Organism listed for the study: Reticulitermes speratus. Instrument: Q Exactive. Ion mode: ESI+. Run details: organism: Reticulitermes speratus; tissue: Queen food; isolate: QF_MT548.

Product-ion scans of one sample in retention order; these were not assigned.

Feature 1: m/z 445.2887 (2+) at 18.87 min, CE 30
	639.3531 ... 118
	522.2212 ... 93
	243.3275 ... 109
	240.0295 ... 86
	177.1118 ... 284
	133.0862 ... 982
	116.5463 ... 108
	102.0682 ... 125
	91.5931 ... 365
	89.0606 ... 999
	88.8593 ... 78
	85.3880 ... 74
	77.0169 ... 81
	76.3783 ... 85
	73.0293 ... 115
	65.9898 ... 78
	65.4319 ... 72
	64.1437 ... 71
	63.1402 ... 92
	63.0776 ... 71

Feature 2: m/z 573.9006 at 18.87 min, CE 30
	109.0277 ... 999
	101.1041 ... 996
	63.9706 ... 797
	60.9501 ... 793

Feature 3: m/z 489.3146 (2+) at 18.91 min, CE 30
	767.7585 ... 82
	696.1678 ... 95
	374.3286 ... 82
	221.1403 ... 65
	199.1241 ... 94
	177.1124 ... 332
	160.9897 ... 69
	155.0983 ... 122
	149.1180 ... 91
	134.0891 ... 75
	133.0863 ... 776
	122.9242 ... 61
	115.6478 ... 60
	113.0596 ... 75
	112.7615 ... 67
	103.8699 ... 62
	102.0681 ... 138
	91.5962 ... 120
	91.5904 ... 187
	89.0606 ... 999
	88.5928 ... 60
	87.0446 ... 253
	81.6923 ... 69
	80.0550 ... 105
	73.0291 ... 67
	69.7842 ... 61

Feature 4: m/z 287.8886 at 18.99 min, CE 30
	112.1208 ... 126
	111.1174 ... 999
	70.0741 ... 40
	69.0707 ... 543

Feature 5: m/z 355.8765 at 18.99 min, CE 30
	249.1853 ... 999
	161.0961 ... 486
	160.0621 ... 305
	118.9877 ... 340
	85.8942 ... 362

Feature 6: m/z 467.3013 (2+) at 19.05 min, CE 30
	808.4728 ... 65
	241.5003 ... 56
	177.1124 ... 340
	155.0999 ... 85
	133.0862 ... 855
	102.0679 ... 70
	91.5942 ... 115
	90.4102 ... 62
	89.0605 ... 999
	87.0447 ... 94
	84.4571 ... 50
	84.3144 ... 51
	80.0552 ... 92
	73.7549 ... 53
	73.0290 ... 116
	69.9208 ... 57
	69.1725 ... 46

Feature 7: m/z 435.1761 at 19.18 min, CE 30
	132.0447 ... 621
	93.0551 ... 999
	75.0450 ... 796
	57.0344 ... 308
	52.0720 ... 225

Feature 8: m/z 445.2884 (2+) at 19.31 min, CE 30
	359.0279 ... 91
	320.7182 ... 71
	179.1022 ... 67
	177.1124 ... 171
	149.1172 ... 81
	133.0865 ... 621
	102.0681 ... 138
	91.5957 ... 135
	91.5901 ... 192
	89.0604 ... 999
	87.0446 ... 118
	83.4361 ... 54
	80.0552 ... 108
	77.5365 ... 54
	73.0289 ... 101

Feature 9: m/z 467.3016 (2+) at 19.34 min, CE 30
	531.2603 ... 82
	525.3339 ... 64
	397.9792 ... 63
	368.3548 ... 87
	283.1758 ... 119
	224.3271 ... 69
	201.6046 ... 67
	177.7437 ... 68
	177.1127 ... 200
	149.8498 ... 57
	133.0863 ... 896
	124.0815 ... 103
	111.7532 ... 57
	102.0678 ... 81
	91.5929 ... 280
	91.1434 ... 57
	89.0605 ... 999
	88.1385 ... 56
	87.9996 ... 59
	87.0447 ... 95
	85.8943 ... 53
	79.7633 ... 56
	76.4292 ... 67
	73.0290 ... 84

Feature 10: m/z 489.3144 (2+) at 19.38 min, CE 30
	934.5960 ... 121
	783.2274 ... 102
	593.5192 ... 113
	467.8940 ... 91
	214.9849 ... 107
	192.0731 ... 99
	176.7300 ... 85
	169.4929 ... 99
	133.0862 ... 713
	125.0396 ... 97
	117.8657 ... 88
	91.5956 ... 168
	91.5896 ... 170
	89.0605 ... 999
	80.0555 ... 86
	77.4765 ... 72
	75.2094 ... 88
	73.0292 ... 82
	69.3031 ... 76

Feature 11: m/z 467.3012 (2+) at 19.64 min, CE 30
	899.6421 ... 79
	599.2279 ... 81
	313.4407 ... 69
	221.1384 ... 84
	177.1123 ... 285
	159.6612 ... 63
	155.0991 ... 68
	133.0864 ... 775
	124.0807 ... 83
	122.9254 ... 75
	102.0679 ... 187
	91.5911 ... 223
	90.0636 ... 71
	89.0605 ... 999
	87.0808 ... 63
	87.0447 ... 103
	86.0120 ... 58
	80.0551 ... 181
	76.1317 ... 61
	73.0289 ... 138

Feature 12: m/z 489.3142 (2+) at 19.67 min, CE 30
	893.1606 ... 135
	791.5212 ... 123
	430.7980 ... 137
	404.6942 ... 135
	373.0732 ... 114
	340.7994 ... 204
	271.7472 ... 117
	177.1129 ... 243
	133.0860 ... 939
	124.0805 ... 169
	91.5955 ... 196
	91.5896 ... 231
	89.0606 ... 999
	87.0451 ... 141
	80.0549 ... 151
	78.6775 ... 100
	69.2346 ... 84
	69.2099 ... 106
	68.0734 ... 89

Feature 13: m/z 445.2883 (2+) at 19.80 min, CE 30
	666.6860 ... 127
	522.3328 ... 105
	390.8398 ... 112
	384.0648 ... 107
	381.7941 ... 95
	359.0279 ... 121
	297.3993 ... 92
	229.2623 ... 118
	177.1127 ... 289
	167.7375 ... 91
	133.0861 ... 610
	111.0732 ... 119
	91.5959 ... 192
	91.5901 ... 144
	89.9090 ... 75
	89.0606 ... 999
	87.0447 ... 111
	84.3005 ... 79
	80.0552 ... 177
	77.5969 ... 82
	65.8229 ... 86
	64.8669 ... 74
	63.2189 ... 65
	62.1394 ... 68

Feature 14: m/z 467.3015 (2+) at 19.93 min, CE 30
	594.8916 ... 76
	530.3967 ... 77
	366.7268 ... 75
	301.8956 ... 81
	298.1848 ... 75
	276.3359 ... 73
	234.8460 ... 87
	213.7914 ... 62
	199.1249 ... 86
	177.1124 ... 291
	155.0997 ... 91
	149.1172 ... 94
	137.3928 ... 62
	135.5823 ... 76
	133.0866 ... 945
	105.0049 ... 82
	103.9426 ... 72
	102.0683 ... 114
	100.8898 ... 70
	99.9594 ... 64
	91.5947 ... 237
	90.0640 ... 85
	89.0606 ... 999
	87.0450 ... 113
	80.0554 ... 115
	80.0403 ... 55
	73.0290 ... 128
	68.0450 ... 60

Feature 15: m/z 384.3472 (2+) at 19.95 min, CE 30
	506.8394 ... 368
	338.3426 ... 999
	321.4486 ... 396
	303.3084 ... 392
	281.5437 ... 410
	271.6840 ... 380
	268.3108 ... 374
	169.3853 ... 360
	97.1019 ... 425
	91.5957 ... 574
	91.5901 ... 582
	80.6228 ... 324
	76.5473 ... 306
	64.9432 ... 284
	64.8925 ... 309
	58.5480 ... 279
	54.3674 ... 310

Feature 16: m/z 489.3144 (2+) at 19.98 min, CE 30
	964.7380 ... 92
	907.3248 ... 83
	820.0906 ... 87
	380.0703 ... 72
	221.1381 ... 116
	183.2155 ... 75
	177.1124 ... 240
	155.0999 ... 119
	133.0865 ... 777
	122.9250 ... 152
	121.6315 ... 68
	102.0681 ... 92
	101.0619 ... 62
	91.5918 ... 294
	89.0605 ... 999
	87.0451 ... 84
	80.0550 ... 138
	73.0290 ... 125

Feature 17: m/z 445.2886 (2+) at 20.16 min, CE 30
	861.2345 ... 93
	359.0287 ... 208
	345.9421 ... 84
	256.5479 ... 87
	215.8091 ... 75
	203.1278 ... 146
	177.1122 ... 318
	149.1179 ... 85
	146.0938 ... 115
	139.6859 ... 79
	133.0864 ... 718
	124.0809 ... 82
	105.4587 ... 77
	102.0679 ... 164
	91.5966 ... 135
	91.5913 ... 305
	91.0586 ... 90
	90.0639 ... 83
	89.0605 ... 999
	87.0450 ... 90
	81.9015 ... 71
	80.0550 ... 155
	73.0293 ... 73
	67.7442 ... 72

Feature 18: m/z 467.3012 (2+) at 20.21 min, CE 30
	829.9277 ... 98
	446.2110 ... 73
	276.5680 ... 78
	220.9622 ... 68
	177.1128 ... 235
	157.9985 ... 67
	150.6507 ... 72
	133.0863 ... 805
	102.0681 ... 191
	91.5934 ... 310
	89.0606 ... 999
	87.0446 ... 125
	80.0553 ... 153
	73.2875 ... 66
	73.0288 ... 62

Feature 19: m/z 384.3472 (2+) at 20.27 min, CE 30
	625.7383 ... 216
	516.8641 ... 225
	366.4118 ... 192
	339.3459 ... 288
	338.3413 ... 999
	321.3150 ... 270
	303.3063 ... 199
	239.2074 ... 188
	231.1714 ... 203
	173.2858 ... 180
	155.0113 ... 170
	149.1319 ... 198
	144.1620 ... 174
	138.6400 ... 174
	111.1188 ... 154
	91.5935 ... 637
	64.0320 ... 171
	63.5677 ... 174
	57.0707 ... 177

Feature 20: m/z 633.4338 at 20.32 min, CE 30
	633.4342 ... 999
	349.0553 ... 73
	192.8797 ... 67
	105.0862 ... 60
	58.0684 ... 49

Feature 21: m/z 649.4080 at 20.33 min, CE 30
	365.2461 ... 999
	181.7871 ... 860
	111.8904 ... 867
	61.0545 ... 798
	54.0760 ... 699

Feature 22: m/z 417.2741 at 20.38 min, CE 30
	215.9417 ... 251
	174.3925 ... 241
	138.8990 ... 278
	91.5939 ... 999
	71.0863 ... 213
	54.4436 ... 214

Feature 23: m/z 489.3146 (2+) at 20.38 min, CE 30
	932.4985 ... 96
	602.2280 ... 72
	566.9952 ... 78
	446.3140 ... 91
	411.2563 ... 120
	245.4634 ... 85
	223.4658 ... 69
	223.1131 ... 81
	199.1254 ... 87
	177.1126 ... 284
	163.5396 ... 67
	163.4626 ... 70
	162.3694 ... 77
	155.0989 ... 138
	150.6868 ... 74
	133.0863 ... 881
	124.0808 ... 125
	102.2625 ... 74
	91.5910 ... 252
	89.3826 ... 83
	89.0605 ... 999
	87.0450 ... 129
	83.7340 ... 63
	80.0552 ... 197
	78.8816 ... 58
	73.0294 ... 72

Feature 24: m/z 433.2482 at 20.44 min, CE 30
	308.3956 ... 156
	213.8803 ... 144
	156.5568 ... 142
	134.6397 ... 158
	96.8012 ... 148
	94.0125 ... 176
	91.5939 ... 999
	80.2751 ... 115
	77.7983 ... 126
	57.3271 ... 118
	56.9277 ... 114
	56.2880 ... 146

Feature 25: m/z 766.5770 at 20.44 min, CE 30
	700.5449 ... 68
	453.3009 ... 134
	429.2698 ... 137
	411.2561 ... 999
	410.2592 ... 114
	408.2311 ... 107
	393.2448 ... 534
	392.2458 ... 86
	391.2290 ... 126
	360.6774 ... 68
	355.6726 ... 54
	272.7522 ... 58
	268.2913 ... 58

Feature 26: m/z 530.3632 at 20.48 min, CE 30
	411.2572 ... 310
	409.2357 ... 237
	408.2318 ... 999
	300.8777 ... 148
	242.0614 ... 210
	163.9156 ... 149
	90.9483 ... 191
	72.9380 ... 219
	57.0707 ... 180
	55.9351 ... 234

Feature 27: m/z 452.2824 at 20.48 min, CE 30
	411.2558 ... 920
	393.2451 ... 706
	392.2325 ... 188
	391.2295 ... 534
	258.9209 ... 150
	184.2258 ... 144
	158.9769 ... 132
	150.0564 ... 136
	134.0376 ... 133
	132.0447 ... 490
	110.8969 ... 135
	96.9226 ... 403
	93.0553 ... 999
	75.0449 ... 608
	72.0213 ... 114
	57.0343 ... 233

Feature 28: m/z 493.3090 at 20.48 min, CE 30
	471.3134 ... 93
	453.3016 ... 210
	430.2721 ... 46
	429.2657 ... 178
	412.2589 ... 299
	411.2558 ... 999
	410.2555 ... 48
	409.2409 ... 64
	394.2470 ... 160
	393.2453 ... 560
	392.2353 ... 63
	391.2289 ... 203

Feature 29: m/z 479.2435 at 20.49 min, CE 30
	418.8622 ... 281
	415.3269 ... 999
	397.3134 ... 379
	308.5272 ... 291
	194.4827 ... 340
	154.6409 ... 275
	142.3941 ... 260
	122.4076 ... 261
	119.5223 ... 250
	111.4479 ... 315
	106.7136 ... 295
	104.4870 ... 274
	101.4486 ... 260
	91.5942 ... 988
	88.3698 ... 279
	82.8379 ... 248
	75.3534 ... 258
	70.8409 ... 248
	70.6396 ... 273

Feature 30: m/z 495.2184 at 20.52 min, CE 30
	413.2582 ... 305
	412.2598 ... 999
	395.2855 ... 518
	394.2492 ... 530
	325.1674 ... 335
	309.1732 ... 398
	279.1611 ... 209
	267.7650 ... 174
	227.1273 ... 206
	189.0055 ... 225
	66.0703 ... 150

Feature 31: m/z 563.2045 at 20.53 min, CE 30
	338.3636 ... 455
	133.0866 ... 574
	113.1387 ... 504
	106.9511 ... 999
	66.9645 ... 411
	60.0103 ... 382

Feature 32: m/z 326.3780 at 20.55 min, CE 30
	326.3784 ... 999
	174.9926 ... 81
	159.0422 ... 35
	98.9848 ... 608

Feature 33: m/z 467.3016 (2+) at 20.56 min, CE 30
	737.7656 ... 61
	653.6572 ... 66
	602.3885 ... 64
	540.5144 ... 54
	177.1127 ... 336
	155.0992 ... 92
	149.1185 ... 56
	146.0950 ... 62
	133.0863 ... 901
	123.8217 ... 56
	122.9240 ... 48
	102.0682 ... 96
	100.1093 ... 46
	91.5966 ... 101
	91.5911 ... 166
	89.0606 ... 999
	80.0551 ... 70
	73.0291 ... 80

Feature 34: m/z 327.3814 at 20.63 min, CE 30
	327.3814 ... 729
	281.8863 ... 40
	263.8754 ... 73
	174.9927 ... 137
	159.0423 ... 80
	122.9248 ... 60
	98.9848 ... 999

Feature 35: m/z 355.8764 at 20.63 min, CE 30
	249.1860 ... 999
	161.0975 ... 766
	156.1281 ... 748
	61.9273 ... 530

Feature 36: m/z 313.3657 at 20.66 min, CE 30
	313.3660 ... 999
	266.9103 ... 54
	248.9022 ... 45
	244.0464 ... 33
	202.7923 ... 32
	192.9119 ... 40
	122.9249 ... 56
	91.0549 ... 130
	57.0706 ... 51

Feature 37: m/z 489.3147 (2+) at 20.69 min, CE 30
	716.1211 ... 114
	283.1775 ... 109
	177.1129 ... 271
	159.9541 ... 95
	133.0864 ... 774
	131.0707 ... 109
	122.9246 ... 114
	114.7171 ... 89
	102.4186 ... 87
	97.0034 ... 80
	91.5956 ... 155
	89.0605 ... 999
	87.0450 ... 91
	82.6351 ... 88
	80.0552 ... 133
	70.8365 ... 84

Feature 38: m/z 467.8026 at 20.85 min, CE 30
	397.2643 ... 70
	177.1126 ... 107
	155.0994 ... 66
	133.0865 ... 591
	102.0680 ... 105
	89.0606 ... 999
	87.0450 ... 112
	80.0556 ... 76
	73.0292 ... 143
	63.0302 ... 58

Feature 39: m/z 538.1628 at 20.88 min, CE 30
	346.9736 ... 195
	345.9752 ... 207
	344.9788 ... 206
	302.0589 ... 212
	301.0581 ... 877
	300.0620 ... 894
	299.0620 ... 999
	285.8098 ... 135
	223.0649 ... 241
	169.0530 ... 185
	167.0556 ... 689
	91.0577 ... 390
	73.0475 ... 151

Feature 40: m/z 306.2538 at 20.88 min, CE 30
	200.1729 ... 79
	113.1240 ... 85
	112.1208 ... 819
	111.1174 ... 999
	70.0741 ... 167
	69.0707 ... 399
